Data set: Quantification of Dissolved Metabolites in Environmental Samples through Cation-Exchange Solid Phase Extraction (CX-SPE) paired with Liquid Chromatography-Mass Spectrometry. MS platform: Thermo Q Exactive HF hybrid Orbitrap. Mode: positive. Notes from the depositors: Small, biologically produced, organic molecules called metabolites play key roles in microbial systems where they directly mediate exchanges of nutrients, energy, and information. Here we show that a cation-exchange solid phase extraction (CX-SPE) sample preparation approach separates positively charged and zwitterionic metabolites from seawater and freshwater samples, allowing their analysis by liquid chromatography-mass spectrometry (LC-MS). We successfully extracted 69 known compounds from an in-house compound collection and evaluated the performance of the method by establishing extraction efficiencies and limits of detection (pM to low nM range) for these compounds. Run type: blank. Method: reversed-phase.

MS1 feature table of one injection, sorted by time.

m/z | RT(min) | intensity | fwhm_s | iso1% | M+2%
203.976 | 1.96 | 5.0e4 | 4 | - | -
131.082 | 1.97 | 5.9e4 | 5 | - | -
252.046 | 1.97 | 4.8e4 | 8 | - | -
213.278 | 1.97 | 5.8e4 | 22 | - | -
177.552 | 1.97 | 5.1e4 | 3 | - | -
289.126 | 1.98 | 6.4e4 | 7 | - | -
276.989 | 1.98 | 5.3e4 | 11 | - | -
144.081 | 1.98 | 1.2e5 | 5 | - | -
284.171 | 1.98 | 9.2e4 | 4 | - | -
354.059 | 1.98 | 5.1e4 | 29 | - | -
243.045 | 1.99 | 9.0e4 | 3 | - | -
152.107 | 1.99 | 1.1e5 | 4 | - | -
155.070 | 2.00 | 1.5e5 | 5 | - | -
190.108 | 2.00 | 1.4e5 | 3 | - | -
173.081 | 2.00 | 1.1e5 | 2 | - | -
218.139 | 2.00 | 6.2e4 | 4 | - | -
137.060 | 2.01 | 1.1e5 | 3 | - | -
123.081 | 2.01 | 8.9e4 | 5 | - | -
195.063 | 2.01 | 6.1e4 | 3 | - | -
155.993 | 2.01 | 5.5e4 | 10 | - | -
185.081 | 2.01 | 5.2e4 | 6 | - | -
136.112 | 2.01 | 1.8e5 | 7 | - | -
222.541 | 2.01 | 8.7e4 | 2 | - | -
99.014 | 2.01 | 5.3e4 | 3 | - | -
223.154 | 2.02 | 6.6e4 | 3 | - | -
230.139 | 2.02 | 5.1e4 | 7 | - | -
110.522 | 2.03 | 1.2e5 | 9 | - | -
258.083 | 2.03 | 7.2e4 | 3 | - | -
261.055 | 2.03 | 5.5e4 | 5 | - | -
154.060 | 2.03 | 1.7e5 | 3 | - | -
280.092 | 2.03 | 1.6e5 | 3 | - | -
165.568 | 2.03 | 1.5e5 | 3 | - | -
123.097 | 2.03 | 7.1e4 | 3 | - | -
229.082 | 2.03 | 6.9e4 | 3 | - | -
107.071 | 2.03 | 5.1e4 | 12 | - | -
191.084 | 2.04 | 3.2e5 | 2 | - | -
252.097 | 2.04 | 2.8e5 | 3 | 15 | 32
170.106 | 2.04 | 2.3e5 | 3 | - | -
145.055 | 2.04 | 1.4e5 | 3 | - | -
222.539 | 2.04 | 1.1e5 | 7 | - | -
139.092 | 2.04 | 1.0e5 | 3 | - | -
253.055 | 2.04 | 9.9e4 | 3 | - | -
142.552 | 2.04 | 6.6e4 | 3 | - | -
192.090 | 2.04 | 5.1e4 | 2 | - | -
334.961 | 2.04 | 4.9e4 | 15 | - | -
132.075 | 2.04 | 4.9e4 | 2 | - | -
271.065 | 2.04 | 4.8e4 | 2 | - | -
152.095 | 2.04 | 2.0e5 | 3 | - | -
256.070 | 2.04 | 1.4e5 | 3 | - | -
190.078 | 2.04 | 1.2e5 | 3 | - | -
101.060 | 2.04 | 1.2e5 | 11 | - | -
294.081 | 2.04 | 1.1e5 | 3 | - | -
165.985 | 2.04 | 9.0e4 | 4 | - | -
239.066 | 2.04 | 8.2e4 | 3 | - | -
166.086 | 2.04 | 6.2e4 | 6 | - | -
251.091 | 2.04 | 6.2e4 | 3 | - | -
137.096 | 2.04 | 5.7e4 | 5 | - | -
285.071 | 2.05 | 1.6e5 | 3 | - | -
144.552 | 2.05 | 5.0e4 | 2 | - | -
199.094 | 2.05 | 1.1e5 | 3 | - | -
149.079 | 2.05 | 6.1e4 | 4 | - | -
257.060 | 2.05 | 5.7e4 | 3 | - | -
331.599 | 2.05 | 5.3e4 | 7 | - | -
214.907 | 2.05 | 5.3e4 | 16 | - | -
153.557 | 2.05 | 5.2e4 | 3 | - | -
279.086 | 2.05 | 5.1e4 | 2 | - | -
169.086 | 2.06 | 3.2e5 | 4 | - | -
303.142 | 2.07 | 4.8e4 | 4 | - | -
223.097 | 2.07 | 6.4e4 | 38 | - | -
298.186 | 2.08 | 7.7e4 | 3 | - | -
233.060 | 2.08 | 6.1e4 | 19 | - | -
191.023 | 2.08 | 5.6e4 | 7 | - | -
178.991 | 2.08 | 5.5e4 | 27 | - | -
375.935 | 2.08 | 5.2e4 | 3 | - | -
165.985 | 2.09 | 1.0e5 | 7 | - | -
121.065 | 2.09 | 5.4e4 | 8 | - | -
216.095 | 2.10 | 2.8e5 | 29 | - | -
208.575 | 2.10 | 5.0e4 | 4 | - | -
155.993 | 2.10 | 4.8e4 | 10 | - | -
91.055 | 2.11 | 1.6e5 | 8 | - | -
110.522 | 2.11 | 1.0e5 | 5 | - | -
152.065 | 2.11 | 4.7e4 | 8 | - | -
365.158 | 2.12 | 1.1e5 | 4 | - | -
183.078 | 2.12 | 8.3e4 | 4 | - | -
183.989 | 2.12 | 6.4e4 | 4 | - | -
231.045 | 2.12 | 4.9e4 | 3 | - | -
208.985 | 2.12 | 5.7e4 | 26 | - | -
167.070 | 2.12 | 5.2e4 | 7 | - | -
136.076 | 2.12 | 4.9e4 | 22 | - | -
148.112 | 2.13 | 7.1e4 | 8 | - | -
124.048 | 2.13 | 4.8e4 | 10 | - | -
174.113 | 2.14 | 6.1e4 | 4 | - | -
99.014 | 2.14 | 5.2e4 | 4 | - | -
152.017 | 2.14 | 8.9e4 | 33 | - | -
188.564 | 2.15 | 1.5e5 | 6 | - | -
222.541 | 2.15 | 1.1e5 | 4 | - | -
314.218 | 2.15 | 5.7e4 | 5 | - | -
319.087 | 2.15 | 5.3e4 | 27 | - | -
363.163 | 2.16 | 1.9e5 | 4 | - | -
341.181 | 2.16 | 2.0e5 | 3 | 21 | -
268.176 | 2.16 | 1.1e5 | 4 | - | -
147.035 | 2.17 | 5.1e4 | 4 | - | -
126.998 | 2.17 | 4.7e4 | 66 | - | -
386.239 | 2.18 | 1.8e5 | 4 | 22 | -
102.532 | 2.18 | 7.2e4 | 6 | - | -
99.014 | 2.18 | 7.0e4 | 6 | - | -
155.993 | 2.18 | 5.4e4 | 8 | - | -
273.131 | 2.19 | 1.5e5 | 4 | - | -
213.925 | 2.19 | 6.6e4 | 7 | - | -
114.965 | 2.20 | 5.5e4 | 9 | - | -
110.522 | 2.21 | 9.9e4 | 2 | - | -
524.899 | 2.21 | 5.7e4 | 10 | - | -
165.985 | 2.22 | 8.8e4 | 3 | - | -
188.564 | 2.22 | 1.8e5 | 3 | - | -
183.989 | 2.22 | 6.4e4 | 9 | - | -
164.030 | 2.23 | 5.7e4 | 18 | - | -
319.054 | 2.23 | 4.7e4 | 33 | - | -
99.014 | 2.24 | 7.9e4 | 3 | - | -
227.175 | 2.24 | 6.5e4 | 5 | - | -
209.982 | 2.24 | 5.6e4 | 3 | - | -
234.055 | 2.24 | 8.2e4 | 3 | - | -
145.019 | 2.24 | 6.5e4 | 3 | - | -
219.092 | 2.25 | 2.0e5 | 3 | - | -
127.045 | 2.25 | 7.2e4 | 10 | - | -
243.066 | 2.25 | 6.3e4 | 3 | - | -
447.348 | 2.25 | 4.8e4 | 18 | - | -
224.071 | 2.25 | 9.4e4 | 3 | - | -
259.116 | 2.25 | 5.8e4 | 6 | - | -
110.522 | 2.26 | 1.2e5 | 3 | - | -
188.564 | 2.27 | 1.9e5 | 7 | - | -
165.985 | 2.27 | 8.2e4 | 2 | - | -
222.541 | 2.27 | 9.5e4 | 7 | - | -
99.014 | 2.27 | 6.6e4 | 2 | - | -
213.925 | 2.28 | 6.6e4 | 3 | - | -
155.993 | 2.28 | 6.2e4 | 10 | - | -
216.968 | 2.28 | 5.0e4 | 18 | - | -
154.159 | 2.29 | 3.4e5 | 4 | - | -
189.060 | 2.29 | 6.9e4 | 16 | - | -
267.181 | 2.29 | 5.7e4 | 8 | - | -
131.082 | 2.29 | 5.2e4 | 22 | - | -
289.163 | 2.30 | 6.1e4 | 7 | - | -
296.971 | 2.31 | 5.2e4 | 8 | - | -
165.985 | 2.31 | 8.9e4 | 2 | - | -
102.533 | 2.31 | 7.7e4 | 4 | - | -
165.091 | 2.32 | 5.3e4 | 8 | - | -
165.985 | 2.33 | 1.0e5 | 6 | - | -
103.032 | 2.33 | 6.2e4 | 7 | - | -
156.041 | 2.33 | 4.9e4 | 9 | - | -
217.105 | 2.35 | 4.9e4 | 4 | - | -
116.107 | 2.36 | 3.8e5 | 4 | - | -
208.985 | 2.36 | 6.7e4 | 28 | - | -
102.532 | 2.36 | 5.0e4 | 3 | - | -
152.098 | 2.36 | 4.8e4 | 2 | - | -
524.899 | 2.36 | 4.8e4 | 3 | - | -
151.092 | 2.36 | 2.2e5 | 3 | - | -
230.085 | 2.36 | 9.3e4 | 6 | - | -
375.935 | 2.36 | 5.3e4 | 30 | - | -
197.097 | 2.37 | 1.6e5 | 4 | - | -
179.086 | 2.37 | 6.1e4 | 3 | - | -
188.564 | 2.37 | 1.7e5 | 3 | - | -
99.014 | 2.38 | 6.0e4 | 5 | - | -
244.949 | 2.39 | 5.1e4 | 24 | - | -
102.055 | 2.41 | 4.8e4 | 10 | - | -
124.076 | 2.42 | 4.8e4 | 8 | - | -
101.071 | 2.42 | 4.8e4 | 6 | - | -
165.985 | 2.43 | 9.2e4 | 3 | - | -
259.152 | 2.43 | 8.0e4 | 8 | - | -
144.138 | 2.43 | 5.7e4 | 38 | - | -
237.170 | 2.43 | 5.3e4 | 7 | - | -
214.254 | 2.44 | 6.3e4 | 9 | - | -
93.070 | 2.44 | 5.0e4 | 3 | - | -
213.925 | 2.45 | 7.3e4 | 4 | - | -
157.898 | 2.45 | 5.5e4 | 6 | - | -
99.014 | 2.45 | 6.7e4 | 3 | - | -
102.533 | 2.46 | 7.4e4 | 5 | - | -
112.076 | 2.46 | 5.4e4 | 35 | - | -
206.154 | 2.46 | 5.1e4 | 33 | - | -
337.602 | 2.46 | 4.8e4 | 6 | - | -
110.522 | 2.46 | 9.7e4 | 3 | - | -
167.549 | 2.47 | 2.2e5 | 32 | - | -
297.012 | 2.47 | 5.7e4 | 16 | - | -
155.994 | 2.47 | 5.7e4 | 10 | - | -
222.542 | 2.47 | 1.0e5 | 17 | - | -
102.533 | 2.47 | 8.3e4 | 1 | - | -
111.056 | 2.47 | 4.7e4 | 6 | - | -
242.924 | 2.48 | 5.0e4 | 55 | - | -
165.985 | 2.49 | 1.0e5 | 3 | - | -
261.092 | 2.49 | 6.0e4 | 5 | - | -
282.191 | 2.50 | 4.9e4 | 7 | - | -
296.171 | 2.50 | 1.2e5 | 4 | - | -
110.522 | 2.50 | 1.2e5 | 2 | - | -
301.126 | 2.50 | 6.3e4 | 5 | - | -
127.076 | 2.51 | 2.5e5 | 6 | - | -
102.533 | 2.51 | 6.0e4 | 3 | - | -
99.014 | 2.51 | 5.5e4 | 4 | - | -
164.107 | 2.52 | 1.7e5 | 4 | - | -
127.112 | 2.52 | 6.2e4 | 7 | - | -
146.097 | 2.52 | 5.0e4 | 3 | - | -
273.127 | 2.53 | 1.6e5 | 206 | - | -
165.985 | 2.53 | 9.5e4 | 2 | - | -
216.160 | 2.53 | 6.0e4 | 5 | - | -
274.090 | 2.53 | 5.4e4 | 3 | - | -
135.081 | 2.53 | 5.1e4 | 17 | - | -
185.081 | 2.54 | 2.1e5 | 3 | - | -
110.522 | 2.54 | 1.1e5 | 4 | - | -
130.967 | 2.55 | 1.1e5 | 55 | - | -
155.993 | 2.55 | 5.5e4 | 7 | - | -
173.071 | 2.55 | 5.1e4 | 68 | - | -
192.115 | 2.55 | 4.8e4 | 2 | - | -
102.533 | 2.56 | 6.0e4 | 2 | - | -
143.011 | 2.56 | 5.0e4 | 22 | - | -
194.154 | 2.56 | 2.7e5 | 4 | 12 | -
165.985 | 2.57 | 8.2e4 | 3 | - | -
167.056 | 2.57 | 2.8e5 | 4 | - | -
110.522 | 2.58 | 1.0e5 | 3 | - | -
298.186 | 2.58 | 3.1e5 | 3 | 15 | -
149.045 | 2.58 | 2.0e5 | 4 | - | -
250.051 | 2.58 | 1.7e5 | 5 | - | -
314.218 | 2.58 | 1.6e5 | 4 | - | -
190.072 | 2.58 | 1.2e5 | 4 | - | -
281.160 | 2.58 | 9.8e4 | 4 | - | -
255.030 | 2.58 | 6.4e4 | 3 | - | -
297.191 | 2.58 | 5.0e4 | 3 | - | -
303.142 | 2.59 | 3.3e5 | 5 | 7 | -
167.549 | 2.59 | 1.9e5 | 9 | - | -
319.173 | 2.59 | 1.4e5 | 6 | - | -
144.031 | 2.59 | 5.5e4 | 3 | - | -
199.097 | 2.59 | 4.7e4 | 7 | - | -
113.060 | 2.60 | 3.1e5 | 4 | - | -
326.218 | 2.60 | 8.8e4 | 4 | - | -
99.014 | 2.60 | 6.9e4 | 3 | - | -
175.097 | 2.60 | 6.0e4 | 3 | - | -
167.107 | 2.60 | 1.0e5 | 14 | - | -
102.533 | 2.60 | 7.2e4 | 7 | - | -
181.086 | 2.60 | 5.6e4 | 6 | - | -
222.542 | 2.61 | 9.9e4 | 16 | - | -
143.107 | 2.61 | 9.8e4 | 5 | - | -
197.079 | 2.61 | 9.1e4 | 3 | - | -
180.951 | 2.62 | 5.4e4 | 18 | - | -
99.014 | 2.62 | 8.3e4 | 4 | - | -
127.039 | 2.62 | 6.0e4 | 4 | - | -
141.055 | 2.62 | 5.1e4 | 26 | - | -
259.033 | 2.63 | 4.8e4 | 12 | - | -
209.982 | 2.63 | 4.8e4 | 12 | - | -
328.197 | 2.64 | 5.9e4 | 3 | - | -
183.989 | 2.64 | 6.6e4 | 17 | - | -
123.117 | 2.64 | 6.2e4 | 9 | - | -
155.994 | 2.64 | 5.4e4 | 10 | - | -
232.155 | 2.65 | 7.9e4 | 5 | - | -
151.076 | 2.65 | 5.6e4 | 5 | - | -
208.985 | 2.66 | 4.8e4 | 3 | - | -
110.522 | 2.66 | 8.7e4 | 3 | - | -
165.985 | 2.67 | 1.0e5 | 5 | - | -
213.925 | 2.67 | 5.2e4 | 8 | - | -
155.107 | 2.68 | 1.0e5 | 15 | - | -
297.012 | 2.68 | 4.8e4 | 16 | - | -
139.112 | 2.69 | 5.2e4 | 13 | - | -
284.207 | 2.69 | 4.9e4 | 6 | - | -
102.533 | 2.69 | 6.2e4 | 3 | - | -
165.985 | 2.70 | 8.1e4 | 1 | - | -
354.034 | 2.70 | 5.2e4 | 71 | - | -
102.533 | 2.72 | 6.6e4 | 4 | - | -
167.549 | 2.73 | 1.8e5 | 13 | - | -
129.091 | 2.73 | 1.3e5 | 13 | - | -
165.985 | 2.73 | 8.5e4 | 3 | - | -
319.054 | 2.73 | 5.1e4 | 20 | - | -
99.014 | 2.73 | 5.6e4 | 3 | - | -
177.552 | 2.74 | 6.3e4 | 16 | - | -
111.056 | 2.74 | 4.9e4 | 10 | - | -
229.065 | 2.75 | 6.9e4 | 4 | - | -
110.522 | 2.75 | 1.1e5 | 6 | - | -
113.097 | 2.75 | 8.6e4 | 4 | - | -
188.564 | 2.76 | 1.9e5 | 26 | - | -
261.131 | 2.76 | 1.2e5 | 2 | - | -
305.157 | 2.76 | 7.7e4 | 5 | - | -
158.097 | 2.77 | 1.2e5 | 6 | - | -
125.096 | 2.77 | 9.3e4 | 20 | - | -
150.128 | 2.78 | 7.4e4 | 7 | - | -
165.985 | 2.79 | 9.0e4 | 3 | - | -
205.091 | 2.79 | 5.5e4 | 6 | - | -
371.228 | 2.80 | 3.2e5 | 5 | - | -
416.286 | 2.80 | 2.5e5 | 5 | 19 | -
102.533 | 2.80 | 5.6e4 | 5 | - | -
409.184 | 2.80 | 5.3e4 | 6 | - | -
335.934 | 2.81 | 5.3e4 | 10 | - | -
245.096 | 2.82 | 7.5e4 | 33 | - | -
198.958 | 2.82 | 4.8e4 | 11 | - | -
165.985 | 2.82 | 8.1e4 | 3 | - | -
203.976 | 2.82 | 5.7e4 | 18 | - | -
302.947 | 2.82 | 5.1e4 | 20 | - | -
123.049 | 2.82 | 4.8e4 | 16 | - | -
183.989 | 2.83 | 4.9e4 | 7 | - | -
163.003 | 2.84 | 8.6e4 | 64 | - | -
137.096 | 2.84 | 5.5e4 | 14 | - | -
121.065 | 2.84 | 4.9e4 | 18 | - | -
110.522 | 2.84 | 9.7e4 | 3 | - | -
173.117 | 2.84 | 5.0e4 | 4 | - | -
180.102 | 2.84 | 4.9e4 | 5 | - | -
96.961 | 2.84 | 4.8e4 | 23 | - | -
172.038 | 2.85 | 1.6e5 | 1 | - | -
222.544 | 2.85 | 1.0e5 | 34 | - | -
99.014 | 2.86 | 6.2e4 | 4 | - | -
102.533 | 2.87 | 7.6e4 | 3 | - | -
152.065 | 2.87 | 7.3e4 | 12 | - | -
167.107 | 2.88 | 1.3e5 | 6 | - | -
110.522 | 2.88 | 9.0e4 | 2 | - | -
119.086 | 2.88 | 5.7e4 | 5 | - | -
214.180 | 2.88 | 6.2e4 | 4 | - | -
241.065 | 2.88 | 5.6e4 | 3 | - | -
208.985 | 2.88 | 5.5e4 | 7 | - | -
155.993 | 2.88 | 5.1e4 | 10 | - | -
259.076 | 2.89 | 9.6e4 | 4 | - | -
430.265 | 2.89 | 7.8e4 | 5 | - | -
111.045 | 2.89 | 1.6e5 | 4 | - | -
349.184 | 2.89 | 6.1e4 | 23 | - | -
407.189 | 2.90 | 8.1e4 | 6 | - | -
385.207 | 2.90 | 6.5e4 | 5 | - | -
141.984 | 2.90 | 5.1e4 | 8 | - | -
155.994 | 2.91 | 5.9e4 | 7 | - | -
171.102 | 2.91 | 2.3e5 | 10 | - | -
110.522 | 2.91 | 1.0e5 | 2 | - | -
107.086 | 2.91 | 7.5e4 | 23 | - | -
146.032 | 2.92 | 5.0e4 | 10 | - | -
123.049 | 2.92 | 4.9e4 | 9 | - | -
153.091 | 2.92 | 3.6e5 | 8 | 10 | -
216.160 | 2.92 | 1.1e5 | 7 | - | -
165.985 | 2.92 | 9.5e4 | 7 | - | -
193.084 | 2.92 | 8.8e4 | 7 | - | -
143.011 | 2.92 | 4.8e4 | 22 | - | -
128.107 | 2.93 | 1.8e5 | 9 | - | -
188.128 | 2.93 | 1.4e5 | 6 | - | -
135.081 | 2.93 | 5.7e4 | 14 | - | -
131.082 | 2.93 | 5.1e4 | 5 | - | -
99.014 | 2.93 | 6.0e4 | 8 | - | -
312.202 | 2.93 | 5.3e4 | 4 | - | -
180.160 | 2.94 | 1.2e5 | 4 | - | -
110.522 | 2.94 | 9.8e4 | 3 | - | -
233.097 | 2.95 | 6.9e4 | 5 | - | -
185.115 | 2.95 | 3.2e5 | 4 | - | -
107.071 | 2.95 | 1.2e5 | 5 | - | -
208.191 | 2.96 | 2.4e5 | 4 | 17 | -
102.533 | 2.96 | 6.4e4 | 4 | - | -
229.065 | 2.96 | 5.3e4 | 4 | - | -
143.107 | 2.96 | 1.6e5 | 5 | - | -
188.564 | 2.97 | 1.9e5 | 6 | - | -
133.968 | 2.97 | 6.0e4 | 33 | - | -
165.985 | 2.98 | 9.3e4 | 2 | - | -
375.935 | 2.98 | 4.8e4 | 30 | - | -
165.985 | 3.00 | 7.8e4 | 3 | - | -
151.091 | 3.01 | 9.8e4 | 3 | - | -
102.533 | 3.01 | 7.9e4 | 2 | - | -
244.155 | 3.01 | 9.8e4 | 4 | - | -
110.522 | 3.02 | 9.4e4 | 3 | - | -
214.907 | 3.02 | 5.8e4 | 27 | - | -
131.082 | 3.02 | 5.4e4 | 20 | - | -
208.985 | 3.02 | 5.1e4 | 12 | - | -
199.097 | 3.02 | 9.3e4 | 4 | - | -
216.123 | 3.02 | 7.4e4 | 4 | - | -
221.079 | 3.02 | 4.9e4 | 3 | - | -
99.014 | 3.03 | 5.4e4 | 2 | - | -
197.097 | 3.03 | 2.0e5 | 4 | - | -
158.549 | 3.03 | 1.0e5 | 4 | - | -
155.994 | 3.03 | 5.4e4 | 6 | - | -
151.092 | 3.04 | 1.8e5 | 4 | - | -
284.065 | 3.04 | 1.4e5 | 4 | 28 | -
147.102 | 3.04 | 8.2e4 | 4 | - | -
229.141 | 3.04 | 6.1e4 | 7 | - | -
256.070 | 3.04 | 6.0e4 | 4 | - | -
218.073 | 3.04 | 5.6e4 | 4 | - | -
275.065 | 3.04 | 5.4e4 | 3 | - | -
129.055 | 3.05 | 6.0e4 | 4 | - | -
178.080 | 3.05 | 5.9e4 | 3 | - | -
305.157 | 3.05 | 5.2e4 | 10 | - | -
253.577 | 3.05 | 4.9e4 | 2 | - | -
188.564 | 3.05 | 1.8e5 | 11 | - | -
99.014 | 3.05 | 6.2e4 | 3 | - | -
200.201 | 3.06 | 1.4e5 | 8 | - | -
101.060 | 3.06 | 9.6e4 | 8 | - | -
208.506 | 3.06 | 4.9e4 | 10 | - | -
129.020 | 3.06 | 4.7e4 | 32 | - | -
165.985 | 3.07 | 8.6e4 | 3 | - | -
110.522 | 3.07 | 9.1e4 | 4 | - | -
160.987 | 3.07 | 5.1e4 | 55 | - | -
252.217 | 3.08 | 5.9e4 | 6 | - | -
229.065 | 3.09 | 8.6e4 | 5 | - | -
95.086 | 3.09 | 2.9e5 | 5 | - | -
102.533 | 3.09 | 7.0e4 | 5 | - | -
141.091 | 3.10 | 1.5e5 | 7 | - | -
207.159 | 3.10 | 6.6e4 | 7 | - | -
102.533 | 3.10 | 6.2e4 | 4 | - | -
181.084 | 3.10 | 5.9e4 | 5 | - | -
165.985 | 3.11 | 8.4e4 | 5 | - | -
157.086 | 3.11 | 8.3e4 | 5 | - | -
156.041 | 3.11 | 4.7e4 | 7 | - | -
116.977 | 3.12 | 2.1e5 | 54 | - | -
177.056 | 3.13 | 1.4e5 | 27 | - | -
99.014 | 3.16 | 8.1e4 | 5 | - | -
147.044 | 3.16 | 1.2e5 | 4 | - | -
113.097 | 3.16 | 6.1e4 | 3 | - | -
369.288 | 3.17 | 4.9e4 | 4 | - | -
